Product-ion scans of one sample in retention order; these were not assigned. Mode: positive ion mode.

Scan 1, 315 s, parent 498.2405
| m/z | relative abundance |
| ----- | ----- |
| 163.0400 | 100 |
| 241.1047 | 96 |
| 223.0921 | 27 |
| 420.1295 | 22 |
| 181.0819 | 21 |
| 218.0554 | 17 |
| 145.0301 | 14 |
| 258.1299 | 12 |
| 419.1251 | 11 |
| 111.0437 | 11 |
| 481.1262 | 10 |
| 81.0824 | 10 |
| 115.9032 | 10 |
| 219.0651 | 9 |

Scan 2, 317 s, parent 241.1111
| m/z | relative abundance |
| ----- | ----- |
| 181.0861 | 100 |
| 162.9736 | 43 |
| 180.9859 | 28 |
| 223.0953 | 16 |
| 163.0404 | 13 |
| 241.1107 | 11 |
| 182.0902 | 8 |
| 84.9603 | 6 |
| 195.1014 | 4 |
| 224.0999 | 4 |
| 146.0053 | 4 |
| 79.0228 | 4 |
| 198.9930 | 3 |
| 208.1000 | 3 |

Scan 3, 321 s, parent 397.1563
| m/z | relative abundance |
| ----- | ----- |
| 165.0554 | 100 |
| 197.0814 | 46 |
| 183.0655 | 30 |
| 333.0966 | 24 |
| 127.0396 | 12 |
| 291.0862 | 10 |
| 141.0551 | 10 |
| 247.0952 | 9 |
| 113.0593 | 7 |
| 289.1055 | 6 |
| 245.0805 | 6 |
| 231.0652 | 6 |
| 169.0526 | 5 |
| 198.0838 | 5 |

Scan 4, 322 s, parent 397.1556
| m/z | relative abundance |
| ----- | ----- |
| 165.0552 | 100 |
| 197.0815 | 47 |
| 183.0661 | 33 |
| 333.0953 | 24 |
| 291.0845 | 10 |
| 113.0597 | 10 |
| 127.0391 | 10 |
| 231.0661 | 8 |
| 247.0949 | 7 |
| 141.0547 | 6 |
| 169.0493 | 6 |
| 289.1086 | 6 |
| 155.0727 | 5 |
| 166.0574 | 5 |

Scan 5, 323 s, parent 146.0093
| m/z | relative abundance |
| ----- | ----- |
| 116.0059 | 100 |
| 125.0103 | 92 |
| 123.9924 | 85 |
| 107.0000 | 28 |
| 119.0476 | 25 |
| 122.0191 | 23 |
| 114.9857 | 23 |
| 131.0318 | 23 |
| 146.0133 | 18 |
| 126.0107 | 16 |
| 121.9667 | 16 |
| 70.9841 | 12 |
| 137.0013 | 11 |
| 115.9839 | 11 |

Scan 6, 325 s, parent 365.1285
| m/z | relative abundance |
| ----- | ----- |
| 165.0556 | 100 |
| 197.0810 | 33 |
| 113.0603 | 11 |
| 365.1287 | 11 |
| 125.0603 | 8 |
| 245.0890 | 8 |
| 255.0650 | 8 |
| 217.0818 | 7 |
| 95.0481 | 6 |
| 287.0641 | 6 |
| 183.0621 | 5 |
| 155.0736 | 5 |
| 221.0869 | 4 |
| 233.0828 | 4 |

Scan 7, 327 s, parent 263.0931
| m/z | relative abundance |
| ----- | ----- |
| 263.0911 | 100 |
| 190.0575 | 18 |
| 178.0647 | 13 |
| 191.0554 | 9 |
| 189.0521 | 7 |
| 241.0959 | 7 |
| 161.0687 | 6 |
| 67.0523 | 6 |
| 79.0228 | 6 |
| 88.1035 | 6 |
| 214.9058 | 5 |
| 161.0965 | 5 |
| 133.9645 | 5 |
| 220.2068 | 5 |

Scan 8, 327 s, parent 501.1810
| m/z | relative abundance |
| ----- | ----- |
| 263.0882 | 100 |
| 469.1649 | 17 |
| 279.0876 | 15 |
| 213.0012 | 12 |
| 429.0316 | 10 |
| 221.0749 | 9 |
| 425.2068 | 9 |
| 271.1301 | 8 |
| 328.0759 | 8 |
| 315.0901 | 8 |
| 285.1123 | 8 |
| 416.2326 | 8 |
| 174.0663 | 8 |
| 313.1032 | 8 |

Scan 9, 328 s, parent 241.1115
| m/z | relative abundance |
| ----- | ----- |
| 181.0859 | 100 |
| 162.9741 | 69 |
| 180.9845 | 47 |
| 223.0594 | 12 |
| 223.0893 | 8 |
| 198.9976 | 7 |
| 182.0923 | 6 |
| 195.1036 | 5 |
| 84.9592 | 4 |
| 163.0423 | 4 |
| 181.9954 | 3 |
| 149.1272 | 2 |
| 182.0740 | 2 |
| 222.0871 | 2 |

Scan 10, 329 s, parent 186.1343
| m/z | relative abundance |
| ----- | ----- |
| 163.1145 | 100 |
| 145.1049 | 46 |
| 127.0943 | 43 |
| 186.1320 | 15 |
| 164.1201 | 10 |
| 79.0204 | 8 |
| 181.1245 | 8 |
| 169.0855 | 6 |
| 146.1081 | 6 |
| 75.0291 | 4 |
| 89.0407 | 4 |
| 151.1109 | 4 |
| 128.0963 | 4 |
| 131.0552 | 3 |

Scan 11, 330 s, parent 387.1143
| m/z | relative abundance |
| ----- | ----- |
| 327.0876 | 100 |
| 369.0973 | 15 |
| 328.0902 | 13 |
| 253.0864 | 12 |
| 271.0973 | 10 |
| 299.0914 | 9 |
| 283.0966 | 6 |
| 341.1018 | 5 |
| 323.0907 | 4 |
| 325.1073 | 4 |
| 227.0717 | 3 |
| 255.1016 | 3 |
| 297.1110 | 2 |
| 343.1185 | 2 |

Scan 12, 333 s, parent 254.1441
| m/z | relative abundance |
| ----- | ----- |
| 222.1141 | 100 |
| 194.1184 | 38 |
| 176.1078 | 22 |
| 204.1028 | 20 |
| 223.1174 | 14 |
| 136.0760 | 11 |
| 195.1224 | 6 |
| 208.1340 | 6 |
| 177.1116 | 3 |
| 108.0809 | 3 |
| 148.0761 | 3 |
| 205.1067 | 2 |

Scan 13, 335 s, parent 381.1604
| m/z | relative abundance |
| ----- | ----- |
| 165.0557 | 100 |
| 153.0555 | 97 |
| 273.1125 | 22 |
| 107.0493 | 21 |
| 135.0444 | 19 |
| 349.1283 | 17 |
| 317.1021 | 14 |
| 205.0867 | 11 |
| 139.0757 | 11 |
| 245.1173 | 10 |
| 167.0706 | 10 |
| 166.0582 | 7 |
| 154.0586 | 6 |
| 305.1393 | 6 |

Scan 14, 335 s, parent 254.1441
| m/z | relative abundance |
| ----- | ----- |
| 222.1138 | 100 |
| 194.1184 | 41 |
| 176.1078 | 22 |
| 204.1028 | 19 |
| 223.1174 | 12 |
| 136.0761 | 10 |
| 195.1221 | 5 |
| 208.1337 | 5 |
| 108.0811 | 3 |
| 205.1057 | 2 |
| 148.0765 | 2 |
| 177.1106 | 2 |

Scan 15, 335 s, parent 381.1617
| m/z | relative abundance |
| ----- | ----- |
| 165.0557 | 100 |
| 153.0557 | 96 |
| 273.1130 | 21 |
| 107.0495 | 20 |
| 349.1281 | 18 |
| 135.0448 | 16 |
| 317.1026 | 15 |
| 205.0865 | 12 |
| 245.1181 | 10 |
| 139.0759 | 10 |
| 167.0708 | 10 |
| 305.1389 | 7 |
| 166.0589 | 7 |
| 154.0589 | 7 |

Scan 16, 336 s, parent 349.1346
| m/z | relative abundance |
| ----- | ----- |
| 165.0552 | 100 |
| 153.0549 | 62 |
| 107.0494 | 24 |
| 135.0441 | 20 |
| 139.0757 | 13 |
| 273.1116 | 11 |
| 205.0862 | 9 |
| 245.1179 | 9 |
| 271.0967 | 6 |
| 167.0699 | 6 |
| 166.0589 | 6 |
| 125.0587 | 5 |
| 317.1010 | 4 |
| 217.0848 | 3 |

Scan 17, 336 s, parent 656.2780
| m/z | relative abundance |
| ----- | ----- |
| 403.1359 | 100 |
| 218.0555 | 13 |
| 404.1382 | 11 |
| 276.1208 | 6 |

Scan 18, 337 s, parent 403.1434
| m/z | relative abundance |
| ----- | ----- |
| 218.0553 | 100 |
| 219.0608 | 14 |
| 217.0479 | 9 |
| 371.1097 | 7 |
| 208.0709 | 3 |
| 193.0488 | 2 |

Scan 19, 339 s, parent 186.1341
| m/z | relative abundance |
| ----- | ----- |
| 163.1158 | 100 |
| 145.1056 | 61 |
| 127.0950 | 41 |
| 61.0116 | 12 |
| 181.1288 | 11 |
| 75.0274 | 9 |
| 107.0547 | 7 |
| 128.0977 | 6 |
| 169.0863 | 6 |
| 164.1164 | 5 |
| 89.0414 | 5 |
| 99.0617 | 4 |
| 93.0397 | 4 |
| 77.0067 | 4 |

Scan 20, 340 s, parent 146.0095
| m/z | relative abundance |
| ----- | ----- |
| 116.0057 | 100 |
| 123.9936 | 83 |
| 146.0070 | 34 |
| 125.0129 | 27 |
| 137.0006 | 18 |
| 122.9906 | 14 |
| 128.9523 | 13 |
| 104.0089 | 11 |
| 117.0025 | 11 |
| 122.0184 | 11 |
| 119.0887 | 9 |
| 114.9848 | 9 |
| 134.9224 | 8 |
| 123.9410 | 8 |

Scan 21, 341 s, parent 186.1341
| m/z | relative abundance |
| ----- | ----- |
| 163.1151 | 100 |
| 145.1050 | 51 |
| 127.0932 | 29 |
| 186.1312 | 15 |
| 181.1250 | 12 |
| 169.0871 | 9 |
| 164.1171 | 8 |
| 75.0262 | 8 |
| 61.0103 | 7 |
| 146.1074 | 7 |
| 79.0205 | 4 |
| 93.0377 | 4 |
| 109.0684 | 4 |
| 128.9507 | 3 |

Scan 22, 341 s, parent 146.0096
| m/z | relative abundance |
| ----- | ----- |
| 123.9915 | 100 |
| 116.0057 | 85 |
| 146.0089 | 41 |
| 125.0105 | 34 |
| 117.0046 | 14 |
| 97.9936 | 11 |
| 106.9969 | 10 |
| 118.0618 | 9 |
| 130.0109 | 9 |
| 133.0160 | 8 |
| 98.9949 | 7 |
| 75.0279 | 6 |
| 128.0582 | 6 |
| 114.9848 | 6 |

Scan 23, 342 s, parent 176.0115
| m/z | relative abundance |
| ----- | ----- |
| 146.0069 | 100 |
| 116.0053 | 96 |
| 125.0104 | 45 |
| 137.0012 | 33 |
| 106.9983 | 20 |
| 131.0515 | 18 |
| 147.0034 | 13 |
| 117.0029 | 9 |
| 126.0106 | 4 |
| 97.9924 | 4 |
| 128.0120 | 4 |
| 116.9794 | 4 |
| 158.0071 | 3 |
| 103.0488 | 3 |

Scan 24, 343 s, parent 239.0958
| m/z | relative abundance |
| ----- | ----- |
| 221.0818 | 100 |
| 222.0845 | 14 |
| 190.0628 | 10 |
| 193.0869 | 9 |
| 206.0573 | 7 |
| 191.0350 | 5 |
| 178.0628 | 3 |
| 191.0680 | 2 |
| 162.0679 | 2 |

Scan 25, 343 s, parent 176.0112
| m/z | relative abundance |
| ----- | ----- |
| 146.0071 | 100 |
| 116.0054 | 72 |
| 131.0498 | 63 |
| 125.0098 | 30 |
| 106.9976 | 13 |
| 136.9995 | 13 |
| 97.9929 | 11 |
| 132.0528 | 7 |
| 147.0055 | 7 |
| 158.9594 | 7 |
| 117.0012 | 5 |
| 125.0962 | 5 |
| 105.0679 | 4 |
| 137.9993 | 4 |

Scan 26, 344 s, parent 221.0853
| m/z | relative abundance |
| ----- | ----- |
| 221.0820 | 100 |
| 190.0627 | 21 |
| 193.0866 | 17 |
| 206.0577 | 12 |
| 191.0348 | 8 |
| 162.0687 | 6 |
| 178.0630 | 5 |
| 191.0681 | 5 |
| 163.0395 | 3 |
| 147.0434 | 2 |
| 149.0601 | 2 |
| 189.0556 | 2 |
| 194.0890 | 2 |
| 176.0467 | 2 |

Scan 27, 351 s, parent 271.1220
| m/z | relative abundance |
| ----- | ----- |
| 211.0968 | 100 |
| 235.1669 | 16 |
| 135.1165 | 12 |
| 253.1045 | 9 |
| 175.1492 | 7 |
| 133.1013 | 7 |
| 95.0895 | 6 |
| 119.0843 | 6 |
| 259.0498 | 6 |
| 153.0867 | 6 |
| 253.1819 | 5 |
| 212.1014 | 4 |
| 225.1144 | 4 |
| 188.0367 | 3 |

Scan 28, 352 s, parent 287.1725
| m/z | relative abundance |
| ----- | ----- |
| 255.1422 | 100 |
| 227.1479 | 60 |
| 169.1047 | 32 |
| 241.1617 | 32 |
| 209.1361 | 25 |
| 237.1309 | 19 |
| 256.1440 | 11 |
| 259.1703 | 7 |
| 141.1109 | 6 |
| 228.1525 | 6 |
| 242.1663 | 5 |
| 146.0931 | 3 |
| 270.1510 | 3 |
| 191.0945 | 2 |

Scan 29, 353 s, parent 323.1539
| m/z | relative abundance |
| ----- | ----- |
| 139.0750 | 100 |
| 273.1124 | 51 |
| 153.0533 | 46 |
| 245.1139 | 31 |
| 165.0519 | 26 |
| 107.0499 | 14 |
| 154.0612 | 12 |
| 125.0615 | 11 |
| 135.0399 | 10 |
| 255.0970 | 10 |
| 167.0665 | 9 |
| 138.0707 | 9 |
| 140.0806 | 9 |
| 97.0660 | 8 |

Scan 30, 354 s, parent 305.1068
| m/z | relative abundance |
| ----- | ----- |
| 203.0347 | 100 |
| 204.0365 | 10 |
| 159.0458 | 2 |

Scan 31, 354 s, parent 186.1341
| m/z | relative abundance |
| ----- | ----- |
| 163.1152 | 100 |
| 145.1050 | 66 |
| 127.0937 | 43 |
| 186.1317 | 14 |
| 181.1250 | 13 |
| 164.1185 | 13 |
| 89.0410 | 10 |
| 146.1063 | 9 |
| 75.0263 | 8 |
| 128.0958 | 8 |
| 99.0623 | 7 |
| 79.0203 | 4 |
| 169.0818 | 4 |
| 77.0052 | 3 |

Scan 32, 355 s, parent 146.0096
| m/z | relative abundance |
| ----- | ----- |
| 123.9930 | 100 |
| 116.0053 | 97 |
| 114.9859 | 27 |
| 146.0086 | 21 |
| 119.0458 | 18 |
| 123.9645 | 16 |
| 104.0066 | 15 |
| 117.0080 | 13 |
| 137.0002 | 12 |
| 125.0082 | 12 |
| 134.9197 | 10 |
| 132.9930 | 8 |
| 75.0279 | 8 |
| 122.0181 | 7 |

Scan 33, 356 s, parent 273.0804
| m/z | relative abundance |
| ----- | ----- |
| 255.0662 | 100 |
| 256.0690 | 14 |
| 227.0701 | 3 |
| 245.0830 | 2 |

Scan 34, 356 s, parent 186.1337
| m/z | relative abundance |
| ----- | ----- |
| 163.1150 | 100 |
| 145.1039 | 61 |
| 127.0938 | 49 |
| 186.1322 | 22 |
| 181.1237 | 12 |
| 146.1068 | 9 |
| 99.0659 | 8 |
| 89.0411 | 7 |
| 164.1194 | 7 |
| 75.0260 | 5 |
| 107.0532 | 5 |
| 128.0966 | 4 |
| 79.0218 | 4 |
| 174.0243 | 4 |

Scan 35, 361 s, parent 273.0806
| m/z | relative abundance |
| ----- | ----- |
| 255.0654 | 100 |
| 256.0682 | 12 |
| 245.0785 | 3 |
| 227.0733 | 2 |

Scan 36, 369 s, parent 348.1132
| m/z | relative abundance |
| ----- | ----- |
| 155.0344 | 100 |
| 316.0821 | 40 |
| 105.0332 | 36 |
| 298.0700 | 12 |
| 194.0448 | 9 |
| 134.0606 | 7 |
| 288.0861 | 5 |
| 317.0810 | 5 |
| 156.0392 | 5 |
| 326.6568 | 4 |
| 273.0724 | 4 |
| 270.0790 | 4 |
| 188.0379 | 3 |
| 106.0357 | 3 |

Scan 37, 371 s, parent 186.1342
| m/z | relative abundance |
| ----- | ----- |
| 163.1152 | 100 |
| 145.1042 | 59 |
| 127.0934 | 27 |
| 186.1304 | 17 |
| 181.1255 | 10 |
| 164.1184 | 9 |
| 89.0435 | 8 |
| 75.0253 | 7 |
| 99.0630 | 7 |
| 146.1062 | 5 |
| 61.0116 | 4 |
| 79.0217 | 4 |
| 93.0357 | 4 |
| 107.0516 | 3 |

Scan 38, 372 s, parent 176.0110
| m/z | relative abundance |
| ----- | ----- |
| 116.0050 | 100 |
| 146.0068 | 71 |
| 125.0117 | 48 |
| 137.0009 | 38 |
| 107.0007 | 10 |
| 147.0054 | 7 |
| 117.0015 | 5 |
| 155.0106 | 4 |
| 158.0065 | 4 |
| 137.9916 | 4 |
| 117.0728 | 3 |

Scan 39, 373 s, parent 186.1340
| m/z | relative abundance |
| ----- | ----- |
| 163.1154 | 100 |
| 145.1047 | 66 |
| 127.0944 | 38 |
| 164.1164 | 9 |
| 181.1262 | 7 |
| 99.0622 | 6 |
| 61.0106 | 5 |
| 75.0265 | 5 |
| 107.0528 | 5 |
| 103.0570 | 4 |
| 146.1044 | 3 |
| 143.0868 | 3 |
| 79.0197 | 3 |
| 128.0962 | 3 |

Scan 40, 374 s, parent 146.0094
| m/z | relative abundance |
| ----- | ----- |
| 123.9912 | 100 |
| 125.0107 | 80 |
| 116.0055 | 65 |
| 106.9991 | 18 |
| 124.9926 | 17 |
| 146.0106 | 16 |
| 105.0731 | 14 |
| 97.9945 | 10 |
| 126.0126 | 10 |
| 72.9368 | 9 |
| 128.9482 | 9 |
| 75.0296 | 9 |
| 83.0887 | 9 |
| 132.0182 | 9 |

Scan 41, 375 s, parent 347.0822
| m/z | relative abundance |
| ----- | ----- |
| 347.0776 | 100 |
| 332.0527 | 11 |
| 314.0425 | 4 |
| 331.0453 | 4 |
| 297.0406 | 2 |
| 317.0299 | 2 |
| 289.0344 | 2 |
| 333.0557 | 1 |
| 315.0474 | 1 |
| 286.0495 | 1 |

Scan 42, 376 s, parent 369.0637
| m/z | relative abundance |
| ----- | ----- |
| 369.0587 | 100 |
| 291.1566 | 18 |
| 263.1036 | 10 |
| 172.0510 | 9 |
| 212.9688 | 9 |
| 295.1011 | 8 |
| 291.0883 | 8 |
| 287.1887 | 8 |
| 352.1171 | 8 |
| 354.0345 | 7 |
| 292.1158 | 7 |
| 291.1216 | 7 |
| 147.9920 | 6 |
| 266.9079 | 6 |

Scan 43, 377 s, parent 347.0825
| m/z | relative abundance |
| ----- | ----- |
| 347.0775 | 100 |
| 332.0523 | 10 |
| 314.0415 | 4 |
| 331.0453 | 4 |
| 333.0557 | 2 |
| 297.0392 | 1 |
| 317.0297 | 1 |
| 289.0359 | 1 |
| 315.0471 | 1 |
| 155.0332 | 1 |

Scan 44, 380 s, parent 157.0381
| m/z | relative abundance |
| ----- | ----- |
| 79.0215 | 100 |
| 116.0051 | 15 |
| 146.0067 | 13 |
| 125.0094 | 9 |
| 80.0252 | 5 |
| 106.9998 | 2 |

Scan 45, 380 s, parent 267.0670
| m/z | relative abundance |
| ----- | ----- |
| 227.0699 | 100 |
| 249.1411 | 74 |
| 150.9518 | 62 |
| 228.9671 | 61 |
| 168.9631 | 51 |
| 121.0677 | 46 |
| 105.0703 | 41 |
| 228.0690 | 33 |
| 231.1369 | 32 |
| 203.1406 | 29 |
| 189.0603 | 24 |
| 187.1479 | 24 |
| 233.1523 | 24 |
| 177.0611 | 21 |

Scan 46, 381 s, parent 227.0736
| m/z | relative abundance |
| ----- | ----- |
| 196.1312 | 100 |
| 163.9467 | 81 |
| 186.9588 | 77 |
| 185.0845 | 63 |
| 107.0838 | 57 |
| 204.9880 | 50 |
| 129.0544 | 47 |
| 168.0066 | 45 |
| 150.0352 | 44 |
| 181.1259 | 42 |
| 152.9886 | 40 |
| 159.0493 | 40 |
| 185.9545 | 37 |
| 97.9946 | 37 |

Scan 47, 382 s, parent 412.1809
| m/z | relative abundance |
| ----- | ----- |
| 412.1751 | 100 |
| 276.0858 | 17 |
| 338.1360 | 3 |
| 366.1713 | 2 |
| 394.0862 | 2 |
| 384.1433 | 1 |
| 249.1087 | 1 |
| 277.0835 | 1 |
| 248.1357 | 1 |
| 275.0276 | 1 |
| 220.0977 | 1 |
| 367.1609 | 1 |
| 165.0489 | 1 |
| 361.1151 | 1 |

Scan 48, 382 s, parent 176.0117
| m/z | relative abundance |
| ----- | ----- |
| 116.0052 | 100 |
| 146.0071 | 81 |
| 125.0109 | 46 |
| 137.0018 | 30 |
| 147.0050 | 20 |
| 106.9987 | 13 |
| 97.9956 | 7 |
| 126.0081 | 5 |
| 107.9980 | 4 |
| 119.0878 | 3 |
| 138.0023 | 3 |

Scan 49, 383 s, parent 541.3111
| m/z | relative abundance |
| ----- | ----- |
| 247.1438 | 100 |
| 196.0977 | 92 |
| 219.1497 | 91 |
| 295.1647 | 91 |
| 120.0803 | 56 |
| 346.2107 | 17 |
| 248.1481 | 15 |
| 136.0753 | 15 |
| 179.0712 | 12 |
| 301.1897 | 10 |
| 269.0742 | 8 |
| 199.1533 | 5 |
| 72.0864 | 5 |
| 395.2292 | 4 |

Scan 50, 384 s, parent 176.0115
| m/z | relative abundance |
| ----- | ----- |
| 146.0079 | 100 |
| 116.0047 | 87 |
| 125.0113 | 39 |
| 137.0020 | 35 |
| 147.0043 | 22 |
| 107.0011 | 7 |
| 117.0046 | 6 |
| 128.9500 | 6 |
| 126.0054 | 6 |
| 158.9590 | 3 |
| 116.0767 | 3 |
| 147.1167 | 3 |
| 150.0048 | 3 |
| 105.0713 | 3 |

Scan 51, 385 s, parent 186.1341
| m/z | relative abundance |
| ----- | ----- |
| 163.1150 | 100 |
| 145.1042 | 68 |
| 127.0941 | 41 |
| 186.1316 | 13 |
| 181.1254 | 11 |
| 164.1154 | 9 |
| 75.0264 | 9 |
| 61.0104 | 6 |
| 99.0645 | 6 |
| 121.0681 | 6 |
| 79.0213 | 5 |
| 146.1076 | 5 |
| 89.0404 | 4 |
| 107.0536 | 3 |

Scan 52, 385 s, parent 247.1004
| m/z | relative abundance |
| ----- | ----- |
| 189.0566 | 100 |
| 168.9169 | 78 |
| 186.9278 | 75 |
| 147.0779 | 8 |
| 187.9304 | 8 |
| 169.9238 | 7 |
| 186.9990 | 7 |
| 135.0458 | 7 |
| 131.0607 | 7 |
| 167.1496 | 6 |
| 105.0336 | 6 |
| 85.0279 | 6 |
| 153.1066 | 5 |
| 160.0888 | 5 |

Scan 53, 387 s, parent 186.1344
| m/z | relative abundance |
| ----- | ----- |
| 163.1156 | 100 |
| 145.1043 | 59 |
| 127.0941 | 35 |
| 186.1305 | 14 |
| 181.1253 | 11 |
| 164.1197 | 7 |
| 79.0228 | 6 |
| 75.0275 | 6 |
| 146.1047 | 6 |
| 99.0644 | 6 |
| 61.0107 | 5 |
| 128.0967 | 4 |
| 103.0578 | 4 |
| 93.0351 | 3 |

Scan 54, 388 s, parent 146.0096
| m/z | relative abundance |
| ----- | ----- |
| 116.0057 | 100 |
| 123.9897 | 51 |
| 125.0088 | 41 |
| 146.0082 | 27 |
| 106.9980 | 20 |
| 117.0016 | 17 |
| 119.0489 | 14 |
| 122.0209 | 12 |
| 104.0083 | 12 |
| 134.9185 | 10 |
| 114.9839 | 9 |
| 105.9790 | 8 |
| 75.0296 | 8 |
| 100.1135 | 7 |

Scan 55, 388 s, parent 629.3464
| m/z | relative abundance |
| ----- | ----- |
| 241.2169 | 100 |
| 269.2112 | 29 |
| 305.2315 | 20 |
| 205.1955 | 16 |
| 287.2213 | 14 |
| 223.2053 | 13 |
| 123.1182 | 10 |
| 242.2229 | 7 |
| 109.1009 | 6 |
| 81.0711 | 5 |
| 251.1985 | 4 |
| 95.0860 | 4 |
| 145.0490 | 4 |
| 121.1012 | 3 |

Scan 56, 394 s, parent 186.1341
| m/z | relative abundance |
| ----- | ----- |
| 163.1155 | 100 |
| 145.1046 | 69 |
| 127.0938 | 45 |
| 186.1313 | 15 |
| 181.1258 | 12 |
| 164.1187 | 11 |
| 146.1082 | 8 |
| 75.0262 | 7 |
| 61.0124 | 7 |
| 99.0633 | 6 |
| 89.0426 | 5 |
| 128.0949 | 4 |
| 107.0521 | 4 |
| 83.0854 | 3 |

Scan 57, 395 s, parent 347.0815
| m/z | relative abundance |
| ----- | ----- |
| 347.0771 | 100 |
| 332.0485 | 12 |
| 314.0439 | 3 |
| 331.0414 | 3 |
| 317.0295 | 3 |
| 297.0347 | 2 |
| 289.0356 | 1 |
| 163.0412 | 1 |
| 275.2044 | 1 |
| 290.0406 | 1 |
| 301.0666 | 1 |
| 336.1668 | 1 |
| 233.1571 | 1 |
| 317.7351 | 1 |

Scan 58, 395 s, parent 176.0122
| m/z | relative abundance |
| ----- | ----- |
| 146.0070 | 100 |
| 116.0054 | 72 |
| 125.0107 | 50 |
| 137.0026 | 28 |
| 106.9991 | 18 |
| 147.0058 | 10 |
| 158.9614 | 4 |
| 117.0007 | 4 |
| 126.0080 | 3 |
| 158.0676 | 3 |
| 97.9946 | 3 |
| 128.9539 | 3 |
| 137.9952 | 2 |

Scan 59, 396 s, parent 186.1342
| m/z | relative abundance |
| ----- | ----- |
| 163.1148 | 100 |
| 145.1049 | 76 |
| 127.0936 | 43 |
| 186.1314 | 16 |
| 181.1271 | 13 |
| 164.1176 | 12 |
| 79.0203 | 10 |
| 128.0952 | 8 |
| 75.0259 | 7 |
| 99.0634 | 6 |
| 107.0536 | 6 |
| 61.0115 | 6 |
| 146.1078 | 5 |
| 89.0426 | 4 |

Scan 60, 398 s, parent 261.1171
| m/z | relative abundance |
| ----- | ----- |
| 189.0557 | 100 |
| 243.1019 | 25 |
| 190.0585 | 9 |
| 131.0495 | 5 |
| 177.0544 | 3 |
| 244.1041 | 3 |
| 201.0556 | 2 |
| 187.0391 | 2 |

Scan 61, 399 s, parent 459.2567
| m/z | relative abundance |
| ----- | ----- |
| 279.1708 | 100 |
| 120.0811 | 87 |
| 125.0602 | 54 |
| 181.0861 | 47 |
| 163.0758 | 47 |
| 139.0756 | 31 |
| 233.1652 | 12 |
| 280.1739 | 10 |
| 132.1026 | 7 |
| 121.0841 | 5 |
| 135.0801 | 4 |
| 93.0700 | 4 |
| 126.0633 | 4 |
| 121.0646 | 4 |

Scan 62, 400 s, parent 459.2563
| m/z | relative abundance |
| ----- | ----- |
| 279.1705 | 100 |
| 120.0808 | 85 |
| 163.0759 | 43 |
| 125.0598 | 41 |
| 181.0857 | 38 |
| 139.0763 | 27 |
| 280.1732 | 13 |
| 233.1645 | 12 |
| 132.1012 | 7 |
| 121.0840 | 6 |
| 93.0694 | 4 |
| 135.0814 | 3 |
| 97.0658 | 3 |
| 164.0780 | 3 |

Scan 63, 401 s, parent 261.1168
| m/z | relative abundance |
| ----- | ----- |
| 189.0551 | 100 |
| 243.1010 | 27 |
| 190.0582 | 6 |
| 244.1026 | 3 |
| 131.0508 | 3 |
| 187.0407 | 3 |

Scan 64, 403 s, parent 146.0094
| m/z | relative abundance |
| ----- | ----- |
| 123.9911 | 100 |
| 116.0052 | 81 |
| 123.0205 | 17 |
| 107.0032 | 16 |
| 114.9831 | 15 |
| 105.0112 | 13 |
| 107.0890 | 7 |
| 122.9960 | 7 |
| 122.0169 | 7 |
| 125.0260 | 7 |
| 79.0228 | 7 |
| 83.0869 | 7 |
| 128.9460 | 7 |
| 64.0110 | 6 |

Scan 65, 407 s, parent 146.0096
| m/z | relative abundance |
| ----- | ----- |
| 116.0042 | 100 |
| 123.9928 | 58 |
| 125.0089 | 56 |
| 146.0071 | 20 |
| 122.9932 | 19 |
| 117.0048 | 18 |
| 106.9996 | 17 |
| 122.0221 | 12 |
| 114.9849 | 12 |
| 116.9564 | 9 |
| 99.0443 | 8 |
| 105.0112 | 8 |
| 86.0962 | 7 |
| 129.0024 | 7 |

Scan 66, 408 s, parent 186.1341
| m/z | relative abundance |
| ----- | ----- |
| 163.1144 | 100 |
| 145.1058 | 57 |
| 127.0943 | 50 |
| 181.1265 | 19 |
| 164.1150 | 11 |
| 61.0123 | 11 |
| 75.0266 | 10 |
| 109.1027 | 6 |
| 181.9539 | 6 |
| 93.0370 | 6 |
| 99.0621 | 5 |
| 128.9528 | 5 |
| 151.0691 | 5 |
| 146.1070 | 4 |

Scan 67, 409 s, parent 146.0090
| m/z | relative abundance |
| ----- | ----- |
| 123.9904 | 100 |
| 116.0046 | 98 |
| 125.0119 | 70 |
| 146.0104 | 41 |
| 107.0016 | 37 |
| 123.9659 | 36 |
| 79.0223 | 35 |
| 124.9916 | 25 |
| 77.0071 | 22 |
| 126.0129 | 22 |
| 117.0037 | 21 |
| 117.0756 | 19 |
| 134.9211 | 18 |
| 105.0744 | 18 |

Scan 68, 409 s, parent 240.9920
| m/z | relative abundance |
| ----- | ----- |
| 162.9745 | 100 |
| 180.9834 | 59 |
| 151.0759 | 35 |
| 193.0877 | 20 |
| 84.9597 | 16 |
| 198.9936 | 15 |
| 163.9771 | 7 |
| 208.0679 | 4 |
| 163.0370 | 3 |
| 152.9897 | 3 |
| 62.0211 | 3 |
| 181.0909 | 3 |
| 214.0033 | 2 |
| 102.9730 | 2 |

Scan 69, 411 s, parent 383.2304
| m/z | relative abundance |
| ----- | ----- |
| 305.2111 | 100 |
| 287.2010 | 41 |
| 111.0810 | 13 |
| 306.2177 | 13 |
| 269.1903 | 9 |
| 288.2053 | 4 |
| 305.2716 | 2 |
| 159.1181 | 2 |

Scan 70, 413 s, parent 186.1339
| m/z | relative abundance |
| ----- | ----- |
| 163.1145 | 100 |
| 145.1044 | 69 |
| 127.0943 | 32 |
| 186.1339 | 26 |
| 181.1268 | 18 |
| 146.1104 | 8 |
| 79.0182 | 7 |
| 164.1162 | 6 |
| 169.0876 | 6 |
| 103.0580 | 5 |
| 107.0556 | 5 |
| 76.0262 | 5 |
| 143.0916 | 4 |
| 75.0261 | 4 |

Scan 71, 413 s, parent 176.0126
| m/z | relative abundance |
| ----- | ----- |
| 146.0075 | 100 |
| 116.0052 | 68 |
| 125.0107 | 29 |
| 147.0076 | 10 |
| 137.0031 | 9 |
| 117.0031 | 7 |
| 158.0050 | 7 |
| 106.9988 | 7 |
| 138.0011 | 4 |
| 139.0237 | 3 |
| 138.9983 | 2 |
| 155.0213 | 2 |

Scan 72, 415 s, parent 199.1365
| m/z | relative abundance |
| ----- | ----- |
| 153.1267 | 100 |
| 199.1327 | 83 |
| 158.9609 | 21 |
| 163.0406 | 20 |
| 181.1239 | 15 |
| 176.9691 | 14 |
| 79.0228 | 10 |
| 125.0937 | 9 |
| 153.1504 | 9 |
| 81.0716 | 8 |
| 109.0982 | 8 |
| 178.0834 | 7 |
| 98.1048 | 6 |
| 123.0776 | 6 |

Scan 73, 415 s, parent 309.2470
| m/z | relative abundance |
| ----- | ----- |
| 152.9456 | 100 |
| 170.9570 | 80 |
| 230.9573 | 68 |
| 248.9686 | 68 |
| 188.9664 | 41 |
| 199.1328 | 19 |
| 221.1928 | 18 |
| 165.1626 | 17 |
| 109.1027 | 13 |
| 97.0987 | 10 |
| 137.1318 | 9 |
| 136.9739 | 8 |
| 153.1291 | 8 |
| 125.0942 | 7 |

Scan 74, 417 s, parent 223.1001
| m/z | relative abundance |
| ----- | ----- |
| 181.0872 | 100 |
| 223.0997 | 16 |
| 141.9595 | 15 |
| 182.9615 | 11 |
| 180.0560 | 10 |
| 180.9817 | 9 |
| 121.0614 | 9 |
| 181.0549 | 9 |
| 86.0335 | 7 |
| 88.9658 | 7 |
| 212.0623 | 7 |
| 99.0463 | 6 |
| 167.0597 | 6 |
| 168.0555 | 5 |

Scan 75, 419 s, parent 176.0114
| m/z | relative abundance |
| ----- | ----- |
| 146.0056 | 100 |
| 116.0053 | 98 |
| 125.0105 | 39 |
| 137.0026 | 23 |
| 147.0080 | 11 |
| 106.9994 | 8 |
| 117.0018 | 7 |
| 126.0103 | 7 |
| 98.9962 | 5 |
| 134.9825 | 4 |
| 137.9996 | 3 |
| 155.0139 | 3 |

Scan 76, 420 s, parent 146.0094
| m/z | relative abundance |
| ----- | ----- |
| 123.9909 | 100 |
| 116.0054 | 67 |
| 106.9999 | 34 |
| 125.0088 | 30 |
| 122.0201 | 23 |
| 120.1554 | 8 |
| 93.0696 | 8 |
| 45.9294 | 7 |
| 114.9891 | 7 |
| 117.9863 | 7 |
| 82.9981 | 7 |
| 99.0463 | 7 |
| 114.9699 | 7 |
| 116.9951 | 7 |

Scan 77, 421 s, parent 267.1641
| m/z | relative abundance |
| ----- | ----- |
| 208.1343 | 100 |
| 236.1282 | 65 |
| 176.1079 | 41 |
| 101.0598 | 25 |
| 235.1693 | 15 |
| 231.1371 | 12 |
| 249.1488 | 10 |
| 204.1044 | 8 |
| 148.0756 | 7 |
| 236.1706 | 5 |
| 127.0739 | 3 |
| 221.1572 | 3 |
| 189.0924 | 3 |
| 193.1576 | 3 |

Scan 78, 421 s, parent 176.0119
| m/z | relative abundance |
| ----- | ----- |
| 146.0076 | 100 |
| 116.0056 | 57 |
| 125.0083 | 27 |
| 137.0015 | 21 |
| 117.0030 | 14 |
| 106.9991 | 11 |
| 126.0092 | 7 |
| 147.0050 | 7 |
| 161.0505 | 4 |
| 158.0027 | 3 |
| 137.9965 | 3 |
| 159.0684 | 3 |
| 158.9615 | 2 |
| 79.0210 | 2 |

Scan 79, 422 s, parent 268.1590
| m/z | relative abundance |
| ----- | ----- |
| 208.1339 | 100 |
| 236.1290 | 81 |
| 176.1073 | 38 |
| 101.0601 | 25 |
| 209.1381 | 18 |
| 237.1335 | 13 |
| 204.1025 | 10 |
| 177.1118 | 6 |
| 148.0758 | 4 |
| 268.1556 | 3 |
| 240.1604 | 2 |

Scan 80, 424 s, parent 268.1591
| m/z | relative abundance |
| ----- | ----- |
| 208.1339 | 100 |
| 236.1290 | 89 |
| 176.1073 | 37 |
| 101.0599 | 21 |
| 209.1376 | 12 |
| 237.1330 | 11 |
| 204.1033 | 10 |
| 177.1106 | 4 |
| 240.1599 | 3 |
| 148.0767 | 3 |

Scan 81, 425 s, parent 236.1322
| m/z | relative abundance |
| ----- | ----- |
| 208.1329 | 100 |
| 176.1078 | 50 |
| 101.0597 | 33 |
| 219.1813 | 12 |
| 163.0078 | 12 |
| 209.1394 | 9 |
| 177.1125 | 9 |
| 176.9820 | 8 |
| 177.0520 | 7 |
| 148.0791 | 6 |
| 70.0742 | 5 |
| 151.1158 | 5 |
| 131.0834 | 5 |
| 135.0804 | 5 |

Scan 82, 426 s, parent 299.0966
| m/z | relative abundance |
| ----- | ----- |
| 299.0930 | 100 |
| 284.0688 | 18 |
| 266.0582 | 12 |
| 238.0638 | 5 |
| 285.0718 | 2 |
| 267.0616 | 2 |
| 239.0672 | 1 |

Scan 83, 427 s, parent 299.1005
| m/z | relative abundance |
| ----- | ----- |
| 284.0701 | 100 |
| 266.0594 | 57 |
| 238.0641 | 22 |
| 285.0718 | 11 |
| 267.0620 | 8 |
| 239.0673 | 3 |

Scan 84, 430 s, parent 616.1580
| m/z | relative abundance |
| ----- | ----- |
| 467.1087 | 100 |
| 321.0754 | 89 |
| 178.1258 | 18 |
| 89.0746 | 14 |
| 555.1382 | 12 |
| 397.0766 | 11 |
| 468.1052 | 11 |
| 319.1895 | 10 |
| 453.2028 | 10 |
| 180.9841 | 10 |
| 459.0317 | 10 |
| 489.0605 | 10 |
| 319.1505 | 9 |
| 547.3115 | 8 |

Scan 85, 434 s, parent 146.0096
| m/z | relative abundance |
| ----- | ----- |
| 116.0070 | 100 |
| 123.9905 | 67 |
| 125.0127 | 65 |
| 146.0095 | 43 |
| 126.0074 | 29 |
| 117.0041 | 27 |
| 104.9807 | 19 |
| 107.0026 | 19 |
| 104.0438 | 18 |
| 122.9677 | 18 |
| 123.9602 | 16 |
| 104.0094 | 15 |
| 119.0532 | 15 |
| 99.1017 | 15 |

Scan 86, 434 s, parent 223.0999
| m/z | relative abundance |
| ----- | ----- |
| 149.0231 | 100 |
| 181.0867 | 59 |
| 162.9838 | 32 |
| 141.9578 | 24 |
| 200.9726 | 24 |
| 191.0709 | 21 |
| 178.1234 | 20 |
| 119.0478 | 16 |
| 182.9846 | 14 |
| 223.0961 | 13 |
| 205.0208 | 12 |
| 182.9470 | 11 |
| 144.0240 | 11 |
| 194.1147 | 11 |

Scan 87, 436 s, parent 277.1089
| m/z | relative abundance |
| ----- | ----- |
| 238.0499 | 100 |
| 233.0283 | 98 |
| 107.0027 | 93 |
| 216.0642 | 91 |
| 167.0880 | 90 |
| 181.1821 | 83 |
| 121.1074 | 82 |
| 192.0982 | 80 |
| 269.1208 | 76 |
| 115.0360 | 73 |
| 170.9567 | 73 |
| 149.1017 | 72 |
| 136.9746 | 68 |
| 156.9479 | 68 |

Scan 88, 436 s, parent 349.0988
| m/z | relative abundance |
| ----- | ----- |
| 317.0811 | 100 |
| 303.0892 | 28 |
| 287.0903 | 22 |
| 271.0594 | 9 |
| 289.0679 | 8 |
| 331.0901 | 7 |
| 299.0558 | 6 |
| 240.0385 | 6 |
| 318.0868 | 6 |
| 210.9944 | 5 |
| 165.0581 | 5 |
| 163.0370 | 4 |
| 214.9863 | 4 |
| 271.1390 | 4 |

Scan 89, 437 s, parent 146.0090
| m/z | relative abundance |
| ----- | ----- |
| 146.0072 | 100 |
| 123.9926 | 99 |
| 125.0134 | 82 |
| 116.0032 | 80 |
| 114.9848 | 18 |
| 117.0070 | 18 |
| 136.9979 | 17 |
| 122.0163 | 15 |
| 84.9574 | 13 |
| 106.9981 | 13 |
| 134.9237 | 13 |
| 78.0152 | 12 |
| 104.0088 | 12 |
| 132.0182 | 11 |

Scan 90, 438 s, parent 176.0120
| m/z | relative abundance |
| ----- | ----- |
| 146.0075 | 100 |
| 116.0054 | 77 |
| 125.0103 | 32 |
| 137.0004 | 16 |
| 147.0045 | 15 |
| 117.0049 | 14 |
| 106.9981 | 11 |
| 137.9978 | 7 |
| 126.0102 | 3 |
| 97.9938 | 3 |
| 131.0943 | 2 |

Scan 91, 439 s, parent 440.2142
| m/z | relative abundance |
| ----- | ----- |
| 368.1492 | 100 |
| 312.0863 | 20 |
| 369.1530 | 19 |
| 313.0899 | 3 |

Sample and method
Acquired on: Maxis II HD Bruker q-TOF
Study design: A spectral library dataset of NIH natural products plate 15 acquired with different MS/MS precursor filtering (isolation) windows from 0.5 to 10 Da. The design tests how window width affects acquisition; blanks are included.
Run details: method: filtering window 2 Da; material: NIH natural products library plate 15
Dataset: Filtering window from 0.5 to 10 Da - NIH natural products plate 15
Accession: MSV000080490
